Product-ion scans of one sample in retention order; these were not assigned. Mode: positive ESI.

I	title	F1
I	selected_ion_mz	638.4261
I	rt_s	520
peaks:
117.0904|999
447.2891|842
175.1311|699
389.2485|596
87.0430|546
115.0753|529
505.3290|529
123.0422|449
597.3400|439
197.0768|411
563.3743|390
636.1510|372
99.0802|360
481.2608|357
133.0849|339
621.4134|337
397.2270|333
426.2494|325
571.3466|314
181.0810|314
233.1722|311
484.2917|292
END

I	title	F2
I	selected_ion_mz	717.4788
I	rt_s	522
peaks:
117.0903|999
175.1311|861
447.2530|655
679.4150|620
563.3351|605
389.2101|603
117.0541|568
621.3745|509
157.1211|472
505.2953|469
233.1718|437
115.0736|416
133.0855|404
99.0791|321
680.4193|286
123.0404|270
87.0432|215
331.1707|214
448.2581|211
329.1529|208
389.2455|201
177.1096|196
END

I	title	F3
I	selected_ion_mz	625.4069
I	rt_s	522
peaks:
622.0214|999
623.0240|256
539.9988|129
625.3991|128
477.9849|42
END

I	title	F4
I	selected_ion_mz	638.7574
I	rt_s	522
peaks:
123.0411|999
117.0894|967
635.3990|851
447.2908|823
175.1318|759
181.0833|701
389.2473|701
209.0762|621
99.0808|617
197.0772|615
133.0846|587
137.0570|519
505.3326|487
621.4095|470
635.7314|466
233.1725|461
542.3314|444
255.1156|436
211.0899|429
123.0805|399
195.0973|398
193.0812|393
END

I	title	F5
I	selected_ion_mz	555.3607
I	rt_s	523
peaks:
197.0780|999
237.1094|116
181.0823|91
198.0822|88
231.0989|71
95.0850|70
123.1150|70
123.0409|65
195.0983|58
121.0990|57
223.0931|54
263.1253|50
163.1452|48
537.3475|42
389.2486|41
END

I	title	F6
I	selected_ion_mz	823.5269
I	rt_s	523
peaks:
823.5260|999
117.0897|58
175.1303|51
186.1213|31
389.2451|30
233.1718|29
99.0794|28
753.4518|27
811.4886|26
157.1017|26
447.2848|25
695.4068|23
115.0737|23
505.3279|22
157.1189|22
521.2857|21
108.0840|20
579.3265|19
405.2065|19
103.0381|19
563.3699|17
463.2444|17
END

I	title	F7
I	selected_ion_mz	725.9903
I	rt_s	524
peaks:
722.4817|999
117.0898|719
175.1298|474
722.9815|472
699.4603|368
389.2476|354
447.2845|339
447.2523|316
123.0400|310
157.1193|310
133.0854|273
233.1726|267
723.4764|266
115.0740|240
563.3622|228
505.2895|225
699.9654|206
329.1537|204
389.2145|197
223.0907|173
371.2343|172
505.3307|172
END

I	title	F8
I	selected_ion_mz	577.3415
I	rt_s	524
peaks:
577.3385|999
117.0895|240
329.1525|192
115.0736|187
87.0429|150
123.0408|149
137.0554|145
99.0798|140
389.2432|123
575.4113|120
133.0825|116
197.0764|107
193.0816|106
175.1325|105
237.1061|96
209.0757|93
233.1731|92
181.0788|92
575.2993|90
255.1165|90
447.2830|83
183.0625|78
END

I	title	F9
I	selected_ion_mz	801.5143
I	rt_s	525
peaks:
801.5120|999
117.0896|63
175.1299|45
709.4226|27
186.1214|27
447.2866|27
767.4646|25
389.2456|23
233.1716|23
419.2177|23
157.1200|21
103.0377|21
651.3806|21
535.3005|19
99.0793|18
593.3432|18
477.2587|17
505.3277|17
563.3652|17
115.0740|17
108.0850|16
87.0432|16
END

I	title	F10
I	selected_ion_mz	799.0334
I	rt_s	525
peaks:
117.0891|999
175.1304|940
796.5006|862
796.1636|736
796.8344|622
709.4213|430
389.2448|425
157.1192|422
233.1707|414
447.2834|374
99.0794|359
651.3800|348
767.4677|335
186.1205|313
115.0730|307
593.3398|304
505.3271|293
419.2189|288
797.1747|287
477.2608|278
563.3634|249
535.3033|225
END

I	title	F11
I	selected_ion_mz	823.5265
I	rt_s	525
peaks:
823.5245|999
117.0895|55
175.1307|54
389.2463|30
186.1218|29
753.4498|28
233.1724|26
811.4894|26
157.1206|24
505.3272|23
521.2847|23
447.2853|22
695.4069|22
115.0725|21
99.0790|20
157.1015|19
463.2446|16
637.3670|16
331.2041|16
563.3662|16
405.2051|15
812.4919|14
END

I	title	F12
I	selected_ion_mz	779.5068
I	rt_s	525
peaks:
779.4992|999
175.1304|54
117.0894|54
447.2870|28
233.1716|25
157.1201|23
108.0846|22
103.0381|22
491.2756|21
665.3973|19
389.2457|19
115.0742|18
505.3272|18
607.3563|18
433.2339|18
375.1946|18
723.4356|17
549.3152|17
99.0797|16
563.3688|14
137.1047|14
186.1209|13
END

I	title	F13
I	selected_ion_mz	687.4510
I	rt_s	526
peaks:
117.0897|999
175.1299|779
389.2458|604
447.2867|589
505.3246|544
157.1189|506
563.3666|449
133.0846|442
115.0739|407
181.0813|381
99.0804|368
123.0395|330
621.4070|327
629.7426|327
233.1701|321
679.4463|310
313.1938|295
177.1108|290
629.4080|271
329.1521|240
108.0845|238
197.0766|237
END

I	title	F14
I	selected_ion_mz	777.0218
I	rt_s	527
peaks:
117.0895|999
175.1301|808
447.2852|468
157.1190|444
233.1704|440
389.2444|427
103.0379|348
505.3262|333
99.0793|332
723.4407|328
607.3544|327
665.3968|310
186.1204|300
491.2744|297
433.2351|291
157.1016|284
375.1921|276
115.0733|258
549.3129|256
108.0838|245
563.3676|200
87.0433|189
END

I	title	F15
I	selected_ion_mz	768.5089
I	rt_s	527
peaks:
766.8146|999
117.0893|459
175.1301|413
375.1931|283
723.4394|282
103.0377|280
665.3958|260
433.2352|250
549.3152|244
607.3530|239
491.2744|222
157.1201|217
115.0743|164
233.1710|151
99.0788|150
161.0785|135
133.0836|118
765.5002|117
179.0941|109
389.2437|108
447.2839|104
87.0433|96
END

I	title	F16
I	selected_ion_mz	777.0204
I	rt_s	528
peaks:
117.0891|999
175.1300|783
157.1189|450
447.2863|438
723.4366|401
233.1708|374
389.2444|368
433.2338|343
607.3567|332
665.3976|330
549.3157|319
375.1942|315
115.0741|288
99.0793|276
103.0378|271
87.0430|270
491.2724|270
157.0996|266
505.3249|265
133.0837|245
186.1206|229
563.3649|214
END

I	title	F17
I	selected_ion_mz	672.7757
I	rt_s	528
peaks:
117.0894|999
175.1305|551
133.0845|440
389.2418|383
123.0403|373
505.3263|307
99.0792|297
157.1193|287
641.3590|287
447.2884|279
115.0735|274
563.3684|259
108.0837|227
621.4060|227
87.0428|223
233.1696|223
329.1497|216
195.0957|210
448.2602|209
255.1161|206
209.0758|191
331.2043|186
END

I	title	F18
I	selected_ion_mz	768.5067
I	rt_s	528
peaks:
766.8137|999
117.0897|222
175.1297|214
607.3562|128
723.4368|124
491.2776|122
115.0737|120
233.1706|112
665.3967|110
103.0378|105
99.0796|102
433.2369|101
157.1187|99
765.4789|97
549.3146|97
161.0781|92
133.0833|87
375.1941|80
123.0395|79
87.0436|61
108.0831|58
447.2896|54
END

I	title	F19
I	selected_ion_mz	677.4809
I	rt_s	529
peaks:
674.4267|999
674.7605|572
674.0916|566
675.0931|289
117.0892|141
675.4283|117
175.1304|99
157.1203|85
87.0437|78
115.0738|68
108.0837|63
233.1706|57
99.0791|55
133.0834|52
END

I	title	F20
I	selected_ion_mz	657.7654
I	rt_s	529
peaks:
117.0888|999
133.0832|705
389.2434|666
447.2841|661
175.1304|655
505.3275|654
655.3744|496
563.3693|375
177.1095|350
123.0405|329
87.0436|312
144.0750|308
99.0794|307
481.2529|302
157.1220|299
641.3630|297
115.0740|293
197.0764|282
233.1720|276
181.0797|271
525.2814|271
629.3813|268
END

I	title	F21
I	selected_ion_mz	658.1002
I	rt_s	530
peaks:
117.0891|999
447.2811|682
133.0825|589
505.3217|530
621.4020|453
389.2455|432
175.1306|390
233.1691|326
123.0403|320
655.3798|317
177.1101|314
313.1927|313
563.3639|309
87.0433|277
89.0585|277
115.0728|271
157.1198|258
329.1518|251
597.3311|248
481.2518|245
513.3004|240
371.2291|239
END

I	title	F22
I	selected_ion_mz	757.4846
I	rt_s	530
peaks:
757.4835|999
117.0890|44
175.1303|32
737.4534|26
728.4838|25
447.2846|22
389.2438|22
186.1198|21
233.1707|19
563.3263|19
621.3714|19
115.0735|19
679.4092|19
505.3188|18
505.2923|17
728.9853|16
447.2500|16
389.2090|16
157.1185|15
99.0787|14
117.0524|13
157.0999|11
END

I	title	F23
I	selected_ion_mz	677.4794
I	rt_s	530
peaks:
674.4238|999
674.7596|792
674.0882|659
675.0948|375
117.0886|135
175.1295|133
675.4249|114
108.0836|103
99.0785|102
115.0736|102
157.1188|96
87.0424|89
233.1698|70
133.0844|53
103.0376|44
123.0394|43
137.1043|42
181.0801|41
END

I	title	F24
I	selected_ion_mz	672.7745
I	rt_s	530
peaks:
117.0892|999
175.1289|871
669.4163|858
669.0851|797
669.7523|732
389.2441|481
447.2837|480
133.0844|427
123.0389|410
505.3240|408
563.3630|406
115.0728|383
177.1107|377
233.1700|330
157.1193|316
89.0589|304
197.0746|292
181.0800|283
313.1921|281
87.0434|280
329.1504|278
137.0556|263
END

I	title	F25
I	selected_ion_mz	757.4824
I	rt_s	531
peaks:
757.4820|999
117.0886|50
175.1292|32
389.2422|29
447.2799|29
728.4819|24
389.2070|23
447.2504|23
737.4529|21
505.3214|21
621.3658|19
728.9833|18
563.3290|18
99.0792|17
157.1005|17
233.1695|17
563.3562|17
679.4126|16
157.1179|16
186.1195|16
505.2895|16
331.2000|13
END

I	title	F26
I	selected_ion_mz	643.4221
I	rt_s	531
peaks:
117.0887|999
505.3239|682
447.2837|674
389.2418|597
175.1297|525
133.0830|461
621.4022|439
233.1704|424
611.3475|408
123.0396|398
115.0731|394
563.3611|381
520.3110|366
87.0433|354
433.2496|345
177.1092|334
437.2273|324
553.3079|323
89.0583|310
331.2045|298
549.3275|271
404.2346|256
END

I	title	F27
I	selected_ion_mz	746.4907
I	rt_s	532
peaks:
117.0885|999
175.1290|756
115.0731|478
447.2428|435
389.2066|422
679.4079|422
117.0516|419
505.2883|419
157.1192|417
563.3264|400
737.4478|384
621.3667|370
233.1699|365
99.0787|313
389.2388|300
133.0823|275
505.3191|256
108.0846|241
175.0935|232
447.2766|231
87.0425|204
123.0394|198
END

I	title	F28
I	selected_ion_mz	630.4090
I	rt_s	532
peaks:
117.0885|999
175.1304|874
447.2839|855
389.2402|743
329.1513|687
123.0389|589
505.3254|575
87.0422|564
628.6343|442
495.2659|434
115.0730|420
233.1700|418
563.3599|411
137.0543|397
628.3861|386
628.8879|368
440.2583|354
181.0793|352
393.2007|350
437.2282|347
133.0830|331
625.3588|318
END

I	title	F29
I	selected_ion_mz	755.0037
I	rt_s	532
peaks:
752.4709|999
752.1360|660
752.8039|583
117.0886|428
753.1392|289
175.1305|278
447.2830|194
389.2433|185
728.4794|179
233.1695|179
728.9792|170
679.4142|167
753.4704|163
389.2065|163
751.4980|154
117.0520|153
447.2458|146
505.2926|145
737.4549|145
115.0724|143
621.3696|139
563.3383|135
END

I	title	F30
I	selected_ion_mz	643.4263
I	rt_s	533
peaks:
117.0891|999
389.2443|842
447.2856|793
505.3258|789
123.0398|726
640.0667|664
175.1298|664
563.3651|468
611.3522|438
640.3998|437
621.4072|422
197.0745|419
553.3139|408
115.0741|403
233.1727|394
157.1202|389
133.0853|374
433.2487|366
462.2709|357
437.2281|349
331.2029|325
313.1970|320
END

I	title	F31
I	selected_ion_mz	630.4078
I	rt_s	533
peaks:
630.4009|999
117.0893|149
447.2844|103
175.1300|88
389.2458|79
628.3905|71
133.0839|64
393.2047|64
505.3248|59
628.6396|56
123.0409|51
628.8912|50
563.3676|50
411.2413|49
625.3658|48
567.3278|47
621.4046|46
87.0428|45
157.1191|42
329.1505|39
255.1161|39
99.0787|37
END

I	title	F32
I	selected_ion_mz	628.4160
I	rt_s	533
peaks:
117.0893|999
389.2438|859
625.3784|697
447.2837|695
133.0855|628
505.3265|602
563.3668|558
393.2021|508
175.1300|497
177.1095|434
233.1704|399
625.0584|375
195.0964|349
123.0398|329
498.3023|328
329.1529|323
209.0757|318
197.0755|317
115.0734|316
451.2423|312
157.1190|303
99.0778|291
END

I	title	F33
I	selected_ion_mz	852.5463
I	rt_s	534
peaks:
852.5448|999
117.0897|58
175.1296|45
389.2441|36
447.2852|36
811.4903|29
186.1210|28
695.4098|27
505.3228|26
233.1714|25
753.4482|23
405.2038|22
99.0795|21
157.1003|20
157.1190|20
637.3684|19
115.0728|16
563.3666|15
579.3270|15
463.2439|15
103.0369|14
521.2806|14
END

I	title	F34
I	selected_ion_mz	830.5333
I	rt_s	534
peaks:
830.5311|999
117.0891|58
175.1299|49
447.2855|29
233.1712|27
389.2448|27
767.4651|25
186.1206|25
505.3255|24
651.3824|23
825.5032|23
157.1013|22
157.1196|22
115.0741|21
709.4221|20
99.0789|20
477.2598|19
593.3420|19
87.0434|18
108.0841|18
419.2184|17
103.0379|16
END

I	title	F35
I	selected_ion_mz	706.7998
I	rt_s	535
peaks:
117.0904|999
175.1306|693
133.0837|646
115.0741|489
233.1721|403
157.1201|334
99.0794|331
87.0436|306
197.0776|304
177.1091|295
123.0406|293
108.0847|285
144.0748|267
329.1479|251
89.0589|240
563.3652|238
649.0970|238
447.2891|220
181.0783|209
137.0561|203
648.7547|201
255.1164|199
END

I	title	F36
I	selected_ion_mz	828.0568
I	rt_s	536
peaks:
175.1307|999
117.0901|873
447.2881|552
157.1205|507
389.2467|490
233.1718|464
99.0791|453
505.3286|434
825.5115|398
767.4685|379
709.4252|370
115.0739|366
186.1226|362
593.3440|310
651.3860|305
563.3679|291
361.1797|290
103.0378|287
157.1013|253
419.2207|219
477.2599|216
331.2053|213
END

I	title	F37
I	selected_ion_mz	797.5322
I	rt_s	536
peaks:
117.0899|999
175.1307|875
723.4419|555
549.3168|509
433.2349|506
491.2756|488
665.3992|480
781.4818|476
103.0382|473
375.1938|472
99.0798|449
115.0739|433
607.3581|416
133.0847|411
157.1215|331
233.1731|324
795.0289|314
161.0790|311
724.4453|272
794.5223|255
389.2456|240
87.0428|239
END

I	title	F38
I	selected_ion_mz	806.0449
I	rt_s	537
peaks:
117.0896|999
175.1309|967
389.2452|572
233.1720|556
447.2871|519
433.2324|436
723.4371|418
665.3986|416
115.0738|399
491.2780|395
99.0798|387
781.4816|381
549.3167|366
607.3596|360
157.1205|348
505.3277|346
186.1221|343
563.3682|321
157.1012|305
313.1948|298
103.0382|295
375.1942|273
END

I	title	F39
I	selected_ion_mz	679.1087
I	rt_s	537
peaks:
679.0998|999
117.0901|121
175.1308|90
133.0848|81
115.0729|73
177.1101|69
87.0434|59
447.2838|59
233.1726|57
676.4142|55
389.2463|51
157.1194|49
676.0772|48
89.0586|47
123.0407|43
197.0768|39
505.3276|37
99.0795|31
108.0859|30
539.2991|29
676.7410|28
255.1541|26
END

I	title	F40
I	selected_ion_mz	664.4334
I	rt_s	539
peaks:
664.4250|999
117.0905|114
133.0844|65
175.1310|65
505.3270|58
115.0735|54
447.2863|51
87.0429|51
89.0591|50
563.3698|43
389.2441|39
177.1101|34
99.0800|34
233.1704|34
433.2640|33
137.0570|33
661.7347|30
661.4063|30
437.2304|29
655.3840|29
462.2711|29
491.3054|28
END

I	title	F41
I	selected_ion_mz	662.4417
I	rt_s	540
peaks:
117.0897|999
175.1308|693
389.2440|637
447.2859|605
133.0842|572
157.1205|486
505.3281|440
115.0736|438
99.0797|376
177.1093|333
433.2557|303
313.1933|296
331.2033|296
563.3676|290
659.0815|290
437.2303|283
621.4059|270
197.0780|265
87.0441|263
611.3533|260
481.2584|247
597.3381|247
END

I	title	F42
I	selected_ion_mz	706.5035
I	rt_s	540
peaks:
703.4420|999
703.1064|912
702.7728|412
117.0893|400
703.7755|392
175.1306|307
233.1710|185
704.1088|173
157.1219|161
87.0437|140
108.0844|129
115.0739|124
99.0794|111
137.1045|97
123.0390|94
329.1557|84
447.2850|67
137.0549|64
704.4419|62
197.0750|61
133.0837|60
255.1173|58
END

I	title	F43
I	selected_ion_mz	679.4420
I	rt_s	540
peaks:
679.4359|999
117.0900|122
175.1310|113
447.2858|95
505.3273|91
389.2430|73
621.4092|71
563.3667|57
133.0845|54
157.1201|53
542.3260|52
233.1716|52
99.0797|51
571.3488|46
597.3406|46
89.0587|45
331.2054|44
655.3786|44
115.0748|42
513.3069|42
177.1106|40
484.2879|39
END

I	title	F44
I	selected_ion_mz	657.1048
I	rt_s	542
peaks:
117.0898|999
175.1308|759
654.4095|757
447.2871|692
654.0768|579
505.3291|577
133.0846|558
115.0742|519
389.2453|517
654.1585|503
621.4089|451
654.7443|451
177.1120|426
563.3695|422
157.1213|406
433.2562|378
437.2288|344
653.9055|334
491.2928|322
495.2708|297
611.3517|285
553.3115|284
END

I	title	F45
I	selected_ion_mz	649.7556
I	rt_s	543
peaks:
649.7491|999
117.0897|132
175.1301|85
447.2870|80
389.2466|73
505.3270|68
133.0845|60
115.0743|53
393.2043|49
563.3638|47
157.1197|44
89.0587|42
621.4072|41
469.2805|39
625.3678|37
87.0440|36
440.2594|33
313.1953|33
177.1106|32
437.2266|32
567.3248|29
99.0803|29
END

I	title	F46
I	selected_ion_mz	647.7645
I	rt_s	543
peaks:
117.0895|999
644.7401|827
644.4059|773
505.3274|701
447.2854|699
389.2438|638
175.1314|481
133.0836|407
115.0740|394
393.2052|389
625.3691|378
157.1199|376
621.4099|357
313.1940|332
563.3649|318
645.0746|316
233.1717|312
498.3045|307
177.1103|296
411.2406|294
331.2005|288
123.0411|287
END

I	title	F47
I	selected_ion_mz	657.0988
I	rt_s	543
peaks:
117.0900|999
447.2882|825
133.0843|819
389.2455|789
175.1308|755
654.4101|672
654.1577|602
123.0391|581
115.0733|579
505.3234|546
437.2315|400
563.3655|399
621.4069|371
553.3119|341
89.0584|328
313.1958|322
654.0759|314
233.1715|311
433.2472|310
99.0802|285
611.3536|283
635.0736|275
END

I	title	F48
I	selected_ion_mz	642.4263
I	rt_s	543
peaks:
117.0896|999
175.1302|794
447.2873|657
505.3262|504
639.3965|504
389.2462|454
393.2025|437
639.7343|402
157.1201|400
621.4068|365
625.3664|352
640.0700|333
87.0432|320
123.0399|316
115.0730|312
133.0852|308
331.2060|308
177.1098|288
563.3661|284
99.0795|267
469.2802|259
313.1941|257
END

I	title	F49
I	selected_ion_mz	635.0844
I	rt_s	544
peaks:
117.0897|999
447.2824|932
389.2421|856
632.1417|736
175.1303|701
505.3228|678
563.3604|648
632.3932|584
631.8931|549
133.0841|520
621.4050|509
632.6426|487
115.0732|468
233.1719|370
123.0396|353
99.0790|345
349.1791|344
87.0431|330
144.0745|327
331.2039|321
329.1533|290
157.1178|279
END

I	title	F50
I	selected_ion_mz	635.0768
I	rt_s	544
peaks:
635.0701|999
117.0889|110
632.1384|107
447.2828|96
389.2428|83
175.1295|73
632.3898|70
505.3205|70
563.3607|61
631.8887|55
133.0840|55
349.1748|45
621.4006|43
115.0732|42
157.1189|39
393.2010|35
87.0443|34
99.0792|34
476.2852|33
89.0589|31
329.1494|31
632.6434|31
END

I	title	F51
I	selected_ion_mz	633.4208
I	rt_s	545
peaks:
447.2816|999
117.0887|933
631.8893|891
389.2444|659
563.3589|617
175.1295|617
505.3221|493
630.0589|443
133.0841|385
329.1492|383
115.0736|370
630.3964|352
621.4044|338
157.1201|322
177.1104|312
349.1752|308
99.0789|281
631.4764|281
523.2986|274
89.0575|270
407.2179|264
87.0426|259
END

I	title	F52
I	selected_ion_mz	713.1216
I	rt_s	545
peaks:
713.1171|999
117.0887|71
133.0834|59
175.1297|39
115.0734|34
177.1091|33
89.0572|31
87.0430|30
157.1203|29
447.2816|27
99.0785|26
233.1703|23
389.2404|22
710.0922|21
505.3239|20
711.4312|20
709.4570|19
123.0382|18
197.0760|18
563.3646|17
579.3571|17
405.2381|16
END

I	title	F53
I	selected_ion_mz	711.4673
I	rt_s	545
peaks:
117.0895|999
133.0842|856
175.1293|838
177.1106|581
89.0585|572
115.0731|531
99.0782|368
157.1196|361
708.4441|348
166.0869|314
233.1714|310
709.4464|291
708.1100|274
447.2816|263
683.4032|252
144.0742|250
695.4380|243
405.2384|242
651.4114|240
123.0395|237
697.4200|230
389.2397|224
END

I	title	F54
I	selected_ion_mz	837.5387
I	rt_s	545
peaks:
837.5357|999
835.1907|101
834.8563|73
835.5253|68
117.0889|40
175.1293|35
835.8598|33
389.2429|26
447.2823|25
723.4352|21
505.3262|21
665.3937|18
157.1191|18
607.3527|18
549.3130|18
186.1205|17
781.4774|16
233.1696|16
433.2331|16
99.0789|15
103.0375|15
491.2730|14
END

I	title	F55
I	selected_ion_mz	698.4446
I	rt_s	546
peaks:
698.4395|999
117.0881|72
175.1286|64
133.0827|61
695.4202|47
99.0786|35
89.0577|34
177.1079|33
695.7501|32
696.0867|32
447.2761|32
115.0731|32
157.1178|31
87.0432|30
389.2385|26
463.2747|24
579.3558|23
391.2216|22
681.4233|21
233.1695|19
407.2173|19
123.0395|19
END

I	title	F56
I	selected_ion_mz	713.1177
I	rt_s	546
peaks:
713.1147|999
117.0873|76
175.1287|52
133.0827|45
115.0732|42
99.0786|41
157.1178|28
447.2805|28
233.1694|27
144.0735|27
177.1078|27
89.0573|27
389.2371|26
505.3251|26
710.4279|26
87.0427|26
166.0879|22
621.4036|21
679.4417|20
563.3634|19
108.0834|17
593.3622|16
END

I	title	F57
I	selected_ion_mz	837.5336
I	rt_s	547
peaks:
837.5323|999
835.1855|73
834.8512|58
835.5219|45
117.0883|36
175.1290|33
447.2827|32
835.8570|30
781.4741|24
389.2421|24
607.3531|22
157.1181|17
233.1690|17
723.4308|16
186.1190|16
505.3237|15
665.3903|15
549.3099|15
433.2300|13
157.1007|13
375.1887|13
563.3650|12
END

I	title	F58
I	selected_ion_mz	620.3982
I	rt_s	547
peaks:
620.3923|999
539.9921|705
558.0019|245
477.9776|240
393.9628|138
455.9775|122
475.9831|121
413.9658|107
415.9648|101
447.2828|94
117.0881|92
540.9955|90
389.2422|83
331.9470|83
505.3217|73
175.1294|72
351.9517|55
269.9296|46
563.3646|45
133.0826|45
289.9363|42
313.1910|41
END

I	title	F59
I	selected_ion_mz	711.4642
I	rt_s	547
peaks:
117.0889|999
175.1289|808
708.1062|616
133.0834|581
447.2809|500
157.1193|486
707.7683|468
708.4407|446
89.0582|408
115.0719|402
563.3588|398
505.3217|379
233.1669|360
389.2386|347
166.0865|331
621.3977|323
177.1088|316
87.0422|257
99.0782|252
641.3577|244
549.3450|240
699.3924|238
END

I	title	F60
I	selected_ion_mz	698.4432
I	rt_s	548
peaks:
698.4386|999
117.0881|70
175.1280|53
89.0585|50
133.0830|44
87.0422|42
115.0729|39
447.2785|37
389.2358|32
177.1077|31
99.0784|31
233.1691|30
505.3190|30
157.1174|29
123.0395|26
563.3602|26
144.0737|24
655.3699|23
621.4003|21
679.4399|20
695.4297|20
481.2545|17
END

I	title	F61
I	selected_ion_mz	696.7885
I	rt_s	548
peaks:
117.0887|999
175.1285|754
133.0827|686
157.1184|495
99.0779|494
389.2395|476
233.1674|437
563.3585|421
447.2812|388
177.1084|360
693.4291|358
115.0727|356
123.0386|348
505.3198|330
144.0727|297
89.0569|285
87.0430|270
693.0969|261
539.2910|248
679.4436|245
371.2259|240
349.1746|236
END

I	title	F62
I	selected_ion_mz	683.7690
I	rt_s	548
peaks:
683.7639|999
117.0882|70
175.1281|62
133.0822|48
115.0730|43
177.1081|41
99.0786|36
87.0426|34
681.4144|33
505.3160|31
157.1178|28
680.7416|28
447.2769|28
389.2372|27
123.0391|26
89.0584|23
681.0766|22
144.0734|21
477.2918|21
563.3527|21
233.1684|21
621.4021|20
END

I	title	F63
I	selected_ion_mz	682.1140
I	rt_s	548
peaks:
117.0886|999
679.6661|666
679.4188|638
175.1281|613
679.9149|555
133.0829|491
115.0721|396
233.1687|362
680.1663|341
89.0579|333
505.3195|306
447.2796|300
99.0780|284
563.3581|263
389.2399|257
157.1194|255
87.0420|247
177.1075|228
181.0797|225
123.0383|224
621.3947|217
549.3353|197
END

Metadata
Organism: Mus musculus
MS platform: maXis
Preparation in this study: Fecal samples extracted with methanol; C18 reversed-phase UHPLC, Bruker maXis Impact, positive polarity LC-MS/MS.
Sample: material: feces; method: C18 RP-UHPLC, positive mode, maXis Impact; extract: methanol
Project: SEED Mouse Fecal
